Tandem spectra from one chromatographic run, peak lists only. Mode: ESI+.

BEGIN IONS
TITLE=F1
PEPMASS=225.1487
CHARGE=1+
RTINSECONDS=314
85.0285 100
99.0441 9
107.0856 11
109.1013 6
121.1012 11
123.0805 13
123.1168 63
125.0961 6
139.1117 6
149.0961 6
151.0755 10
167.1068 9
207.1381 100
225.1487 30
END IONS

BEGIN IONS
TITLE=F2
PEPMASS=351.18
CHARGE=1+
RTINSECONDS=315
95.0492 14
157.1014 16
175.1121 18
241.1232 15
259.1328 15
269.1186 13
287.1274 24
287.1636 15
305.1380 20
315.1221 16
315.1584 21
333.1324 28
333.1698 25
351.1794 100
END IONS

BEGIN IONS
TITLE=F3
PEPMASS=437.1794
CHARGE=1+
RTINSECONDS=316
281.1529 13
299.1273 11
309.1475 17
313.1428 13
327.1591 15
341.1384 12
355.1540 22
373.1656 25
383.1495 12
391.1812 12
401.1581 22
419.1281 12
419.1728 27
437.1784 100
END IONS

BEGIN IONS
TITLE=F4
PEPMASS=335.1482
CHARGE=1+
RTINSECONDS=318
145.1015 12
157.1013 12
171.1169 12
215.1069 13
229.1227 18
243.1380 21
257.1166 18
271.1325 27
289.1429 24
299.1273 18
299.1642 15
317.1382 38
317.1758 19
335.1475 100
END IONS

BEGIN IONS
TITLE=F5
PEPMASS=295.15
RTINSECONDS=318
157.1010 16
159.1167 16
171.1174 17
175.1117 17
189.0910 21
203.1069 21
217.1227 22
231.1016 21
231.1376 21
249.1485 19
259.1321 22
277.1066 25
277.1443 31
295.1535 100
END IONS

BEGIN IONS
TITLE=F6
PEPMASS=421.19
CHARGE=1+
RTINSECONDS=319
109.0647 13
197.1320 12
297.1483 15
311.1268 16
315.1580 13
339.1590 16
357.1317 16
357.1712 20
375.1418 14
375.1844 13
385.1641 15
403.1374 19
403.1804 31
421.1859 100
END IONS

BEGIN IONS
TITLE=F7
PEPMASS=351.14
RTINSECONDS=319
157.1014 17
227.1069 16
241.1223 20
245.1170 16
269.1527 16
283.1552 17
287.1273 32
287.1635 20
305.1385 22
315.1217 18
315.1581 26
333.1327 34
333.1700 29
351.1420 100
END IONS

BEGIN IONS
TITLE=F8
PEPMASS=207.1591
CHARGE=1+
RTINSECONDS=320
83.0857 6
89.0598 100
101.0962 14
107.0703 3
133.0859 15
145.1223 3
151.0966 9
END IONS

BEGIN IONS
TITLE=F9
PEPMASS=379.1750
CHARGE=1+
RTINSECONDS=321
241.1230 14
255.1378 13
269.1176 14
269.1522 15
287.1275 15
297.1481 23
315.1222 22
315.1583 30
333.1324 17
333.1707 15
343.1548 26
361.1266 27
361.1652 34
379.1740 100
END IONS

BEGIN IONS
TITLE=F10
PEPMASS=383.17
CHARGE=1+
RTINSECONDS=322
109.0649 27
171.1169 27
227.1081 28
245.1182 29
273.1493 35
287.1271 34
301.1430 61
319.1539 67
329.1372 32
337.1313 27
347.1495 56
365.1175 34
365.1602 63
383.1660 100
END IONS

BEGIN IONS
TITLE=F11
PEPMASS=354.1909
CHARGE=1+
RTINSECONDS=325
117.0909 11
173.0959 11
175.1116 12
231.1382 11
255.1379 20
259.1318 13
273.1482 20
275.1643 16
301.1425 29
319.1172 16
319.1542 42
336.1470 14
337.1274 15
337.1643 100
END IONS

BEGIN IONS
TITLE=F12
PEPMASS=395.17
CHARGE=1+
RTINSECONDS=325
215.1073 20
243.1382 19
271.1324 25
285.1480 26
299.1272 18
303.1588 24
313.1425 42
317.1381 18
331.1540 42
341.1383 18
349.1653 22
359.1490 42
377.1583 52
395.1682 100
END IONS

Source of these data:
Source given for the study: environmental samples
Mass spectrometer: Q Exactive
Study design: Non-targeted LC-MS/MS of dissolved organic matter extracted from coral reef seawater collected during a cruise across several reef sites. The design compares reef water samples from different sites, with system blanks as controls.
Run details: material: coral reef seawater dissolved organic matter; setting: coral reef; extract: PPL solid phase extraction
Title: Coral Reef DOM - HRAMP
Tags: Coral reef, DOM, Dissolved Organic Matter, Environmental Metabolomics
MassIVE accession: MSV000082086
